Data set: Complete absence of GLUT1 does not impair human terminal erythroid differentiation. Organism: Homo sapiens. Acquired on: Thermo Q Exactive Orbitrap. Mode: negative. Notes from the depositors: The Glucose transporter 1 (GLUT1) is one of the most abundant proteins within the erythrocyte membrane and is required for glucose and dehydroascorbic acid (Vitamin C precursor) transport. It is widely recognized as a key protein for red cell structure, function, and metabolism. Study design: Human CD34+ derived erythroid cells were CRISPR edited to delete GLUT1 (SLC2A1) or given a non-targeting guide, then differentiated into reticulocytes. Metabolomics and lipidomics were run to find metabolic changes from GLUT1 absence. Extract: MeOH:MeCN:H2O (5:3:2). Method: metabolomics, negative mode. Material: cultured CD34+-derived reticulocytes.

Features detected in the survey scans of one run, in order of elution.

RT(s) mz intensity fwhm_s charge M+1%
107 180.972 2.4e4 9 - -
107 307.053 2.2e4 7 1 20
107 249.153 2.1e4 2 - -
107 343.140 2.1e4 2 - -
107 359.011 1.4e4 5 - -
107 375.053 1.3e4 6 - -
107 341.002 1.1e4 7 - -
107 435.020 1.0e4 5 - -
107 329.047 1.0e4 7 - -
107 311.187 9.1e3 3 - -
107 375.040 8.8e3 6 - -
107 389.068 8.8e3 5 - -
107 363.061 7.9e3 4 - -
107 275.169 7.3e3 4 - -
107 745.139 7.1e3 11 - -
107 216.013 6.6e3 18 - -
107 251.128 5.9e3 5 - -
107 342.998 5.5e3 6 - -
107 220.965 4.8e3 6 - -
107 112.039 4.6e3 4 - -
107 411.050 4.5e3 4 - -
107 408.990 4.3e3 4 - -
107 583.360 4.4e4 2 1 33
107 177.091 1.9e4 2 - -
107 377.022 1.8e4 5 1 27
107 381.047 1.6e4 6 - -
107 163.079 1.3e4 5 - -
107 380.051 9.8e3 5 - -
107 357.003 8.1e3 5 - -
107 321.026 7.9e3 5 - -
107 397.034 7.7e3 5 - -
107 389.014 7.4e3 5 - -
107 170.943 7.2e3 8 - -
107 919.004 5.4e3 2 - -
107 323.030 4.1e3 5 - -
107 184.048 3.6e3 9 - -
107 457.001 3.5e3 2 - -
108 392.221 2.5e4 1 - -
108 172.957 2.4e4 13 - -
108 118.968 1.1e4 7 - -
108 117.054 9.1e3 15 - -
108 164.034 7.2e3 5 - -
108 156.990 5.9e3 6 - -
108 99.044 5.6e3 5 - -
108 152.938 4.8e3 8 - -
108 145.031 4.7e3 13 - -
108 243.071 4.5e3 3 - -
108 209.084 3.7e3 3 - -
108 339.003 4.3e4 6 1 25
108 146.023 3.6e4 11 - -
108 128.958 3.1e4 10 - -
108 276.054 2.3e4 5 - -
108 141.091 1.5e4 3 - -
108 137.023 1.5e4 11 - -
108 195.905 1.1e4 11 - -
108 122.023 1.0e4 19 - -
108 222.066 8.8e3 6 - -
108 152.967 8.7e3 6 - -
108 118.028 7.5e3 17 - -
108 134.956 7.2e3 5 - -
108 72.007 7.0e3 11 - -
108 100.002 6.7e3 16 - -
108 169.065 6.7e3 21 - -
108 321.068 5.7e3 6 - -
108 114.018 5.7e3 12 - -
108 163.039 5.4e3 7 - -
108 84.027 5.1e3 14 - -
108 154.995 5.0e3 8 - -
108 159.029 4.9e3 10 - -
108 87.018 4.6e3 10 - -
109 286.083 6.4e4 6 1 25
109 287.080 5.8e4 6 - -
109 310.164 5.5e4 2 - -
109 161.099 4.7e4 9 - -
109 264.158 3.6e4 2 - -
109 135.044 3.4e4 4 - -
109 412.966 3.1e4 1 - -
109 101.023 2.8e4 15 - -
109 297.036 2.6e4 6 - -
109 267.073 2.5e4 6 - -
109 300.135 2.2e4 2 - -
109 267.160 1.6e4 4 - -
109 324.179 1.4e4 2 - -
109 394.236 1.2e4 2 - -
109 281.176 1.1e4 3 - -
109 376.226 9.6e3 6 - -
109 329.109 8.5e3 5 - -
109 215.164 7.9e3 4 - -
109 209.004 7.6e3 6 - -
109 487.148 7.2e3 5 - -
109 289.184 6.5e3 4 - -
109 365.023 4.8e3 4 - -
109 323.039 4.6e3 5 - -
109 443.141 6.4e4 5 1 27
109 76.969 2.9e4 6 - -
109 143.070 2.8e4 18 - -
109 297.065 1.4e4 7 - -
109 557.320 1.1e4 7 - -
109 171.026 7.6e3 9 - -
109 108.900 5.1e3 7 - -
109 343.062 4.9e3 6 - -
109 110.023 3.4e3 12 - -
110 92.926 4.7e4 9 - -
110 329.233 4.1e4 2 - -
110 554.346 3.9e4 4 1 33
110 94.924 3.3e4 9 - -
110 530.302 2.4e4 4 1 25
110 213.055 2.3e4 3 - -
110 194.988 2.2e4 8 - -
110 150.008 2.0e4 2 - -
110 174.886 1.9e4 10 - -
110 608.318 1.9e4 5 1 32
110 142.974 1.6e4 8 - -
110 480.309 1.5e4 4 - -
110 74.989 1.5e4 4 - -
110 151.005 1.5e4 3 - -
110 302.073 1.3e4 5 - -
110 622.334 1.2e4 4 - -
110 215.032 1.2e4 10 - -
110 461.116 1.2e4 27 - -
110 159.065 1.1e4 12 - -
110 154.946 1.1e4 11 - -
110 503.108 8.4e3 6 - -
110 162.055 7.9e3 3 - -
110 150.888 7.8e3 3 - -
110 612.261 7.8e3 3 - -
110 88.002 6.9e3 12 - -
110 101.979 6.3e3 9 - -
110 322.069 4.4e3 5 - -
110 192.911 3.9e3 3 - -
110 72.992 3.9e3 12 - -
110 112.003 3.7e3 4 - -
110 141.016 5.3e4 8 - -
110 129.974 3.8e4 10 - -
110 87.007 3.5e4 12 - -
110 116.971 3.2e4 9 - -
110 129.054 3.1e4 15 - -
110 104.952 2.9e4 9 - -
110 115.039 2.7e4 15 - -
110 157.011 2.6e4 9 - -
110 75.007 2.2e4 15 - -
110 185.060 1.9e4 15 - -
110 199.170 1.7e4 14 - -
110 121.943 1.6e4 10 - -
110 131.070 1.6e4 14 - -
110 128.034 1.5e4 13 - -
110 295.137 1.4e4 2 - -
110 446.229 1.4e4 4 - -
110 184.915 1.3e4 10 - -
110 262.976 1.3e4 8 - -
110 212.045 1.2e4 2 - -
110 146.982 1.2e4 9 - -
110 359.066 1.2e4 8 - -
110 744.140 1.1e4 21 - -
110 195.044 1.1e4 16 - -
110 204.110 8.4e3 6 - -
110 134.023 7.7e3 5 - -
110 256.846 6.9e3 11 - -
110 118.929 6.9e3 6 - -
110 462.117 6.4e3 15 - -
110 184.959 6.2e3 5 - -
110 116.034 6.2e3 9 - -
110 145.061 6.1e3 9 - -
110 138.909 5.6e3 18 - -
110 276.992 4.9e3 8 - -
110 82.039 4.7e3 14 - -
110 125.059 4.0e3 9 - -
110 201.076 3.7e3 13 - -
111 221.121 5.8e4 4 1 12
111 225.007 5.2e4 3 - -
111 299.026 4.8e4 3 - -
111 119.946 4.6e4 9 - -
111 242.037 3.4e4 3 - -
111 243.035 2.7e4 3 - -
111 182.988 2.0e4 5 - -
111 201.905 1.8e4 11 - -
111 171.138 1.8e4 14 - -
111 179.055 1.4e4 15 - -
111 595.121 1.2e4 21 - -
111 193.086 9.5e3 7 - -
111 95.024 9.0e3 21 - -
111 174.001 8.6e3 10 - -
111 161.044 8.1e3 12 - -
111 300.025 7.8e3 3 - -
111 233.154 6.8e3 17 - -
111 436.200 6.3e3 4 - -
111 85.028 5.9e3 19 - -
111 460.245 5.8e3 3 - -
111 351.072 5.4e3 4 - -
111 131.034 5.4e3 14 - -
111 238.102 5.1e3 5 - -
111 217.029 4.2e3 5 - -
111 205.107 2.1e4 9 - -
111 283.137 1.8e4 2 - -
111 227.201 1.6e4 16 - -
111 111.019 9.2e3 14 - -
111 232.924 6.8e3 13 - -
111 176.883 6.1e3 8 - -
111 96.921 6.1e3 8 - -
111 729.178 4.0e3 12 - -
